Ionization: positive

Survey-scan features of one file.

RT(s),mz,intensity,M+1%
308,199.989,5.2e0,-
309,116.971,3.0e0,-
309,153.005,4.1e0,-
310,130.002,1.0e1,-
310,126.957,6.1e0,-
311,102.089,1.1e1,-
311,503.186,1.5e1,-
312,595.161,8.1e0,-
312,451.130,7.1e0,-
313,433.116,1.7e1,-
313,154.994,1.4e1,-
313,154.999,2.2e1,-
313,111.520,9.1e0,-
313,833.218,3.0e0,-
314,357.127,1.4e1,-
314,110.019,1.8e1,-
315,105.033,1.6e1,-
315,241.888,8.1e0,-
316,143.964,1.1e1,-
317,829.193,3.2e1,-
317,989.258,1.7e1,-
317,332.085,1.2e1,-
318,636.032,1.1e1,-
318,522.239,2.2e1,-
318,955.256,2.2e1,-
318,100.507,1.3e1,-
318,111.517,7.1e0,-
319,1009.177,1.1e1,-
319,144.989,3.0e0,-
319,182.986,1.6e1,-
319,126.961,6.1e0,-
320,515.138,1.2e1,-
320,507.121,2.6e1,-
320,351.079,1.5e1,-
320,948.781,5.1e0,-
321,520.227,1.5e1,-
321,730.216,1.2e1,-
321,993.297,1.0e1,-
321,307.095,7.1e0,-
322,171.996,1.4e1,-
322,110.021,1.2e1,-
322,112.954,1.2e1,-
322,186.962,3.3e1,-
323,520.240,2.7e1,-
323,145.932,1.5e1,-
323,163.132,1.1e1,-
323,140.996,6.1e0,-
324,114.974,9.8e0,-
324,159.970,1.7e1,-
325,130.004,8.1e0,-
326,182.986,1.6e1,-
326,158.004,1.4e1,-
326,111.523,1.1e1,-
326,102.089,8.7e0,-
326,113.025,5.1e0,-
326,149.024,6.5e0,-
326,112.518,3.0e0,-
327,154.997,2.1e1,-
327,127.964,3.0e0,-
328,143.966,1.1e1,-
328,112.953,7.1e0,-
328,829.178,5.1e0,-
328,127.964,3.0e0,-
329,805.276,3.4e0,-
329,111.987,1.9e1,-
329,175.157,1.7e1,-
330,625.180,1.0e1,-
330,151.949,3.0e0,-
331,746.202,2.5e1,-
331,169.972,1.1e1,-
332,714.202,1.5e1,-
332,517.160,1.1e1,-
332,156.962,1.6e1,-
333,715.185,3.0e1,-
333,557.154,1.4e1,-
333,115.963,1.6e1,-
333,835.268,1.3e1,-
333,114.967,1.1e1,-
334,102.087,6.1e0,-
334,115.966,1.4e1,-
335,391.279,4.1e0,-
335,130.012,1.1e1,-
337,114.972,1.4e1,-
338,110.018,1.7e1,-
338,145.935,1.9e1,-
338,140.992,8.1e0,-
338,144.973,5.1e0,-
339,599.312,1.5e1,-
340,169.973,1.8e1,-
341,156.967,1.5e1,-
341,405.125,1.1e1,-
342,110.519,6.1e0,-
342,140.962,3.0e0,-
342,102.092,9.7e0,-
342,177.052,4.1e0,-
343,110.020,2.0e1,-
343,114.968,1.6e1,-
343,102.014,7.4e0,-
344,511.148,3.0e0,-
345,111.519,1.0e1,-
